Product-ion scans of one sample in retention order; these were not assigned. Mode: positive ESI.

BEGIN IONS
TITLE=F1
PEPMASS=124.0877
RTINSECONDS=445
124.0879 100
124.0389 9
123.0910 8
123.0383 3
END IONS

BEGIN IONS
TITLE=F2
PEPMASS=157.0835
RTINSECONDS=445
157.0857 100
150.9533 5
END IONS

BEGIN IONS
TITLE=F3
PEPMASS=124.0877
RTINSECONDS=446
124.0868 100
124.0391 14
123.0480 9
123.9833 8
123.0859 8
END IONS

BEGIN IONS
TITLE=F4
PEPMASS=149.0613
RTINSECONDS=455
149.0615 100
105.0338 30
END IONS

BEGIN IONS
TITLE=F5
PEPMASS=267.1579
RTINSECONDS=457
111.1157 100
265.1331 51
END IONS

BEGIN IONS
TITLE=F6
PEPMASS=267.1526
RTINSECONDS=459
141.0976 100
145.0897 85
251.1554 85
234.0879 76
249.1478 70
END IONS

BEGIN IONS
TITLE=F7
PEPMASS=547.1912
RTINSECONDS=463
337.1061 100
338.1053 17
233.0787 16
233.0393 9
214.0997 7
234.0859 6
268.1306 6
327.1458 5
197.1223 5
289.1654 5
340.0938 5
285.9419 4
433.2460 4
279.2106 4
END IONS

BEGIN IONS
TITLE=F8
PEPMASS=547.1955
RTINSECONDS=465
337.1038 100
338.1035 28
233.0744 10
337.0243 7
234.0888 3
260.1451 3
404.9998 3
490.0166 3
230.9873 3
419.2382 2
274.1307 2
235.0695 2
487.4557 2
333.1586 2
END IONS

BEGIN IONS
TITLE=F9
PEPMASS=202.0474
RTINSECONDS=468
80.9453 100
132.1072 72
END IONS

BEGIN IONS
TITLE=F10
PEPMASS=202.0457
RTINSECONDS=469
202.0523 100
202.0300 23
201.0646 7
202.4282 3
END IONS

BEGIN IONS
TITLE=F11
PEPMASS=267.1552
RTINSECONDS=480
267.1552 100
251.2004 20
228.0395 18
209.1218 9
250.2325 7
END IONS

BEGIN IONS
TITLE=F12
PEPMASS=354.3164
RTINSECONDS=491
331.2995 100
354.3168 92
332.3065 30
313.2952 17
331.2558 14
111.1158 12
99.0665 11
314.2966 10
333.2952 7
313.2390 6
147.0839 6
79.0250 5
93.0311 5
113.0650 5
END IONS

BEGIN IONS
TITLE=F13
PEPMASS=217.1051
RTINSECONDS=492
217.1031 100
174.9384 7
END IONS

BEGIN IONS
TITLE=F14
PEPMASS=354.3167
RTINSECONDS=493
354.3163 100
331.3003 99
313.2951 24
332.3040 23
97.0460 13
314.2477 8
314.3035 8
332.2723 8
135.0826 6
113.0783 6
95.0168 5
117.0745 5
313.2448 5
99.0553 5
END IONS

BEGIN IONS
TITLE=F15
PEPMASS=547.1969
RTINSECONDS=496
337.0949 100
338.1017 17
233.0719 14
166.1071 7
301.1235 7
213.1516 7
323.1545 6
449.2535 5
259.2474 5
379.2934 5
96.9199 5
234.0815 5
267.1941 5
233.0381 5
END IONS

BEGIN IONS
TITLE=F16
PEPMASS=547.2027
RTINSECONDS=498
337.1045 100
338.1030 17
233.0745 9
123.1177 5
323.1631 4
269.1686 4
336.9699 4
509.8785 3
532.2855 3
283.0794 3
509.4071 3
399.2133 3
380.9872 2
528.3126 2
END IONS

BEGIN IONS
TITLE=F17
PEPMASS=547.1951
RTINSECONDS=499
337.1048 100
338.1108 17
233.0814 14
337.0445 13
234.0151 6
300.1568 6
337.1745 6
365.1544 5
309.1615 5
323.2869 5
234.0836 5
345.2123 4
233.0544 4
339.0814 4
END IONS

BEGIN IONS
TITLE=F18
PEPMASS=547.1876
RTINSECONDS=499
337.1035 100
338.1164 12
233.0691 12
234.0417 6
85.0296 5
171.0677 5
353.1921 4
296.2675 4
93.0469 4
544.4172 4
335.1866 4
338.0323 3
494.2336 3
531.2859 3
END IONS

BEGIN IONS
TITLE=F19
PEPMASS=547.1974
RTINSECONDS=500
337.1024 100
338.1082 56
338.0724 6
309.2073 6
233.0827 6
370.9704 6
381.0393 5
429.9403 5
230.0599 5
233.0414 4
348.2893 4
397.2792 4
296.2812 3
545.3661 3
END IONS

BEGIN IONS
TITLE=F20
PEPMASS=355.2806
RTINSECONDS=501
331.3011 100
332.2982 63
334.3119 62
127.0974 59
259.0445 43
223.8251 40
195.0673 39
326.0138 22
END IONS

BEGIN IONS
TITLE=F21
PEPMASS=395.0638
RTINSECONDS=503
337.1036 100
80.9502 17
254.1467 14
393.2998 13
261.1078 13
203.0346 12
116.9913 12
277.2698 12
338.0990 12
378.3094 12
337.0002 10
393.3683 8
377.3351 7
98.9862 6
END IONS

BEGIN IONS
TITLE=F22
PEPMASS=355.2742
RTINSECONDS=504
331.3037 100
222.0463 90
338.0383 63
261.1038 55
331.3343 52
217.9246 46
338.3168 45
353.2658 45
299.2622 41
353.0409 35
344.1502 27
353.1533 27
234.2978 14
END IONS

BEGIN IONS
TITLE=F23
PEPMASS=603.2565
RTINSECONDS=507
365.1325 100
337.1060 33
366.1377 28
436.2708 14
338.0910 13
366.0999 12
319.2206 11
390.1477 11
209.1107 10
261.0699 10
383.3018 10
583.4525 10
233.0953 10
233.0777 9
END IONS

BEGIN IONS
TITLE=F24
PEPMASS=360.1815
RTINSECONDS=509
163.0824 100
285.2201 11
271.1862 10
163.0350 9
163.0108 8
358.3460 7
301.1787 7
164.0758 7
343.0943 5
344.1705 5
164.0568 3
END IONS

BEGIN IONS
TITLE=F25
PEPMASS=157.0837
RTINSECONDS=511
157.0854 100
116.1067 7
END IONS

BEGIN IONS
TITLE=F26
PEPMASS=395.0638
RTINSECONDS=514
337.1039 100
337.0338 28
338.1028 24
377.3112 21
350.2079 20
315.2970 17
233.2224 16
393.2024 16
80.9378 14
254.0942 13
80.9510 13
393.2964 13
333.2923 10
209.1303 9
END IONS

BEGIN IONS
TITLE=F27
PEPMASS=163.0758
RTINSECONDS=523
163.0770 100
105.0347 30
END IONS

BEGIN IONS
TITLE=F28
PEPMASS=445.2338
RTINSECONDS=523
445.2303 100
443.3294 48
389.1609 27
288.1039 24
233.0846 21
401.3273 16
315.1213 16
327.1714 15
259.0287 14
402.9219 14
179.0710 13
342.7871 12
333.0950 12
261.1231 11
END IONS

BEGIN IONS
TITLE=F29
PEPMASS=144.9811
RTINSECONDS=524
144.9808 100
121.9685 84
121.9505 34
120.9009 32
END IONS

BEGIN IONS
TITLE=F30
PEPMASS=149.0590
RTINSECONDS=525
149.0612 100
80.9452 13
106.0732 6
END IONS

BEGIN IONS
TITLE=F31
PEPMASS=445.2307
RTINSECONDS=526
445.2320 100
233.0822 33
443.3142 31
259.0415 16
315.0545 13
234.0795 12
334.0920 12
354.9223 12
241.0135 12
287.0835 12
323.0098 12
333.0952 11
387.0738 11
402.0082 10
END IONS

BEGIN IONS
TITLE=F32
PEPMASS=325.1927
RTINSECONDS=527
311.1966 100
263.1428 83
96.0735 68
291.2108 65
195.1429 51
323.1354 51
235.1141 49
209.1240 32
END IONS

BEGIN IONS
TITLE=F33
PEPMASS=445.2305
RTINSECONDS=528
443.3270 100
345.1844 66
179.0617 59
427.2751 44
105.0337 40
221.1924 40
292.0180 37
315.1063 35
333.1105 35
231.1385 34
233.0741 34
101.0738 31
191.1031 31
233.0469 30
END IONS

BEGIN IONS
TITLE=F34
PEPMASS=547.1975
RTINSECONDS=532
337.1050 100
338.0972 30
307.1453 12
286.1942 11
212.1614 10
545.3903 10
234.9919 10
233.0791 9
203.0611 8
337.0016 8
363.2453 7
233.0276 7
338.0347 7
254.2531 6
END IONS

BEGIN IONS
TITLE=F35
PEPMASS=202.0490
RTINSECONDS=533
143.0287 100
END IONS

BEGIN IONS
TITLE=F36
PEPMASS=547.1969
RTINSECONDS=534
337.1046 100
338.1113 34
337.0444 18
233.0560 14
234.1234 14
235.0923 13
393.2296 11
233.0795 10
323.1537 10
298.3435 9
337.9374 9
405.9642 8
338.0632 8
291.1522 7
END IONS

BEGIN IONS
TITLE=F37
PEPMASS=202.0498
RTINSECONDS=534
202.0483 100
174.0519 13
END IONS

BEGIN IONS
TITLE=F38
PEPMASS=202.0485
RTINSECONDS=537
202.0495 100
146.0943 12
195.9319 11
END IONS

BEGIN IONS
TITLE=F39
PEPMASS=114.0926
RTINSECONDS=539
114.0898 100
86.0665 19
END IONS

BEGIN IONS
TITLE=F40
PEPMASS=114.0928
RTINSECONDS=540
114.0911 100
114.0429 14
END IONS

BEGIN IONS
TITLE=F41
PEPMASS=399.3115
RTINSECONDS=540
133.0709 100
203.0412 98
362.2689 98
397.2651 97
397.3748 93
337.0995 89
379.3687 84
275.2831 82
160.0692 77
397.4034 69
338.0933 61
337.0596 57
380.2988 56
355.2019 54
END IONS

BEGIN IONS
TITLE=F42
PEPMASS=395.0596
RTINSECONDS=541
337.1015 100
393.2888 40
377.3187 38
152.1045 34
377.2364 32
337.0587 30
111.1024 29
378.3083 25
338.1158 21
393.2134 18
283.9747 16
377.2087 15
338.0988 14
393.3376 11
END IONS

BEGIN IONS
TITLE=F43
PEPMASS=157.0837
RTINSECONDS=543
157.0834 100
140.1065 8
END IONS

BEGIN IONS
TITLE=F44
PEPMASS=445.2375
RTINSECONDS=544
445.2379 100
443.3338 23
101.0716 18
443.2397 18
149.0222 17
81.0752 16
233.0231 15
443.4291 15
389.1915 15
233.0610 15
343.1439 13
390.1975 13
315.0928 13
333.0911 12
END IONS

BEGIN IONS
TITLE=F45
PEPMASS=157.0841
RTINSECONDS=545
157.0824 100
157.0357 21
156.0259 15
156.1387 9
END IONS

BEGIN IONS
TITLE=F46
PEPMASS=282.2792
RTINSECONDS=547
209.1633 100
263.2378 97
171.1348 79
245.2316 77
265.1415 66
179.1453 57
263.1449 49
240.2196 41
210.1010 36
END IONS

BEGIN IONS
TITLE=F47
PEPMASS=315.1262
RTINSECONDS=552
149.0590 100
105.0388 19
171.1095 17
151.0681 16
248.1694 16
279.1433 12
261.1568 12
278.2104 9
149.0153 9
148.9063 8
282.0301 8
299.2594 7
150.9296 6
END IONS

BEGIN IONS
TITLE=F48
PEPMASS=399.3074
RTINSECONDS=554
399.3101 100
178.1616 25
82.9483 20
397.1772 15
243.2162 15
299.1584 13
338.1085 11
103.0797 9
337.0923 8
END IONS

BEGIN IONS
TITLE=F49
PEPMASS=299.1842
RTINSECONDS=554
299.1808 100
283.1492 24
283.0920 20
175.0925 20
181.1308 15
276.9783 15
165.1292 14
281.1984 7
286.0382 5
END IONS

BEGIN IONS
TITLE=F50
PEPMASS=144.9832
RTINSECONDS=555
121.9675 100
123.9581 11
131.9597 9
END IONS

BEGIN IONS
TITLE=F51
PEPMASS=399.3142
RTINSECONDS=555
397.3236 100
337.0717 89
349.2044 86
339.1089 78
243.2016 70
397.2966 70
337.1098 67
261.1131 57
161.0158 56
124.0778 51
397.8007 49
136.0443 29
END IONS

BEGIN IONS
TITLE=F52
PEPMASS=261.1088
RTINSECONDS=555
261.1093 100
259.2154 3
END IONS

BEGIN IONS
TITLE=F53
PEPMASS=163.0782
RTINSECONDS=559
163.0767 100
105.0327 15
END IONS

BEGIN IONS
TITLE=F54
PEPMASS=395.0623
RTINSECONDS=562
337.1063 100
393.2745 24
377.3334 24
161.1339 17
338.1062 17
117.0703 16
336.3321 16
337.0653 11
END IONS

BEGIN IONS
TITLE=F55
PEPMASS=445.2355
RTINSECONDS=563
445.2350 100
443.3412 26
177.0331 10
149.0663 10
316.1085 9
113.1369 9
443.3026 9
132.0932 8
333.1070 8
315.1014 7
179.0680 6
389.1475 6
443.2410 6
390.1881 5
END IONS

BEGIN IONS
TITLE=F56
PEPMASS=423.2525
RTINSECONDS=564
180.9916 100
285.1455 40
367.1728 35
243.0972 33
366.1392 31
237.0667 25
255.0535 24
337.1071 23
301.1530 23
421.2446 23
367.2119 22
271.2762 22
365.1450 21
149.0610 21
END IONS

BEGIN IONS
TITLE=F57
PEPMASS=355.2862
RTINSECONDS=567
338.3394 100
310.1251 91
295.1490 76
339.2862 69
353.1852 67
339.1492 58
353.3564 51
END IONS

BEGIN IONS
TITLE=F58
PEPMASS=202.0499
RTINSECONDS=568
202.0480 100
161.0219 14
END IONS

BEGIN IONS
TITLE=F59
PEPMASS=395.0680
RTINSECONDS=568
337.1070 100
111.1114 15
271.1715 15
337.0469 14
338.1016 14
80.8935 12
377.3350 12
155.1527 11
195.1205 11
393.2683 11
393.2092 10
334.3190 9
378.3095 8
377.2691 5
END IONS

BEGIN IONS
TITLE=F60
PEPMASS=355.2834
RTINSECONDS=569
355.2788 100
217.1111 10
353.2107 7
353.2652 6
283.1554 5
352.9714 3
END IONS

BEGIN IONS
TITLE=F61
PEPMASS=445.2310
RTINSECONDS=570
445.2266 100
443.3279 37
113.1253 34
175.0991 23
443.2935 17
179.0437 17
233.1713 14
275.0881 14
442.4611 11
117.0939 9
315.1024 9
387.0192 5
316.1382 4
315.8367 4
END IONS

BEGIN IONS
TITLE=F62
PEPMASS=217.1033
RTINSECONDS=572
217.1039 100
199.9843 20
189.0988 4
END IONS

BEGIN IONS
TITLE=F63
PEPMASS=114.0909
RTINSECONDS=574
114.0919 100
96.0809 10
END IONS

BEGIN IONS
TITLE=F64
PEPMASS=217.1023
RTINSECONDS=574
217.1042 100
133.9286 24
138.0982 5
END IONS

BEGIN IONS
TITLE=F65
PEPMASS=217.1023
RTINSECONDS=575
217.0992 100
91.0479 11
END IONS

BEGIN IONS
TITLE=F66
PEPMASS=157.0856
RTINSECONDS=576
157.0837 100
156.0990 27
157.0428 8
END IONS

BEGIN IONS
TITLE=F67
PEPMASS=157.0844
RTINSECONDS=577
157.0836 100
90.9736 7
146.3348 6
138.5737 6
END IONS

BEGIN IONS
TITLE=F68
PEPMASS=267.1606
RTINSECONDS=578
94.0610 100
232.9978 75
173.1042 72
249.2184 70
265.0760 56
END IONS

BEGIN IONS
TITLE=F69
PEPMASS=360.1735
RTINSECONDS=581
163.0743 100
105.0327 18
164.0761 13
343.1331 7
300.9682 4
247.0960 4
342.2360 4
340.9626 3
165.1954 3
343.1024 3
244.3038 2
351.0244 2
END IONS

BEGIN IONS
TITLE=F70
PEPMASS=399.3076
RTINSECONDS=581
399.3091 100
207.1013 15
339.1263 14
337.1017 14
338.0997 13
130.1372 11
337.0716 11
END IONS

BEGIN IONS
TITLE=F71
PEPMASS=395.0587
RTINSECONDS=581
337.1085 100
377.3246 20
378.3347 19
195.0836 15
338.1024 10
187.1458 8
338.0590 8
335.1851 8
359.6638 5
393.2005 5
377.4622 4
END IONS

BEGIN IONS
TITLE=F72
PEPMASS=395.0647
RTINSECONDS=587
337.1056 100
337.0376 18
377.3282 16
338.0833 15
338.1062 15
333.3095 14
379.2476 13
339.1056 12
145.0801 12
133.1054 12
239.1428 12
279.1545 11
379.3303 10
393.2992 10
END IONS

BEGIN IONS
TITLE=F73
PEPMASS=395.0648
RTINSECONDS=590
337.0979 100
393.2137 53
159.1201 34
200.2097 32
337.0423 24
80.9365 23
376.2500 15
338.1094 14
334.0271 13
377.3370 11
338.0616 11
337.9532 9
100.0170 8
377.2664 7
END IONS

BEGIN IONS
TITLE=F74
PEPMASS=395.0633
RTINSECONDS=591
337.1084 100
338.1102 22
377.3354 13
337.2324 9
337.0600 7
393.2430 7
195.1234 6
314.9681 5
END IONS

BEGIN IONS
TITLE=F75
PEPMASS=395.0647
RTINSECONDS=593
337.1106 100
338.1127 27
184.8914 13
227.1898 12
226.9344 10
376.2006 10
195.1248 10
378.3422 9
377.2544 9
339.0320 7
125.0806 7
187.0652 5
340.9726 4
END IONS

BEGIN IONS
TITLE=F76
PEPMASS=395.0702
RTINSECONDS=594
337.1037 100
338.1022 32
393.2308 11
377.3138 9
393.2646 8
124.0835 8
335.2383 5
338.1794 5
158.9685 5
393.1904 4
337.6865 3
329.8918 3
338.3876 2
END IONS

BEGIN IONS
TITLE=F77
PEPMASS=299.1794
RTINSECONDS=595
184.8899 100
141.1319 61
253.1669 49
95.0555 43
254.1778 34
END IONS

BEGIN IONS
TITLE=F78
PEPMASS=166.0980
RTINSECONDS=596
166.0946 100
124.0898 25
149.0797 12
123.0850 10
124.0596 5
END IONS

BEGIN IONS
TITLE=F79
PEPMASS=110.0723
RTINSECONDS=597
110.0696 100
100.0154 29
98.9292 17
END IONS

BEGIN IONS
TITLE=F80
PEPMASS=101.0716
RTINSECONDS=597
101.0718 100
79.0247 25
END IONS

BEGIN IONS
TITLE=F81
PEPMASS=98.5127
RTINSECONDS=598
88.0055 100
89.9937 88
90.9474 73
END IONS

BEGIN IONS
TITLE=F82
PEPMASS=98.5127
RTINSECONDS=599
87.0080 100
90.9255 21
90.9511 19
81.9364 15
END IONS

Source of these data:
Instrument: maXis
Study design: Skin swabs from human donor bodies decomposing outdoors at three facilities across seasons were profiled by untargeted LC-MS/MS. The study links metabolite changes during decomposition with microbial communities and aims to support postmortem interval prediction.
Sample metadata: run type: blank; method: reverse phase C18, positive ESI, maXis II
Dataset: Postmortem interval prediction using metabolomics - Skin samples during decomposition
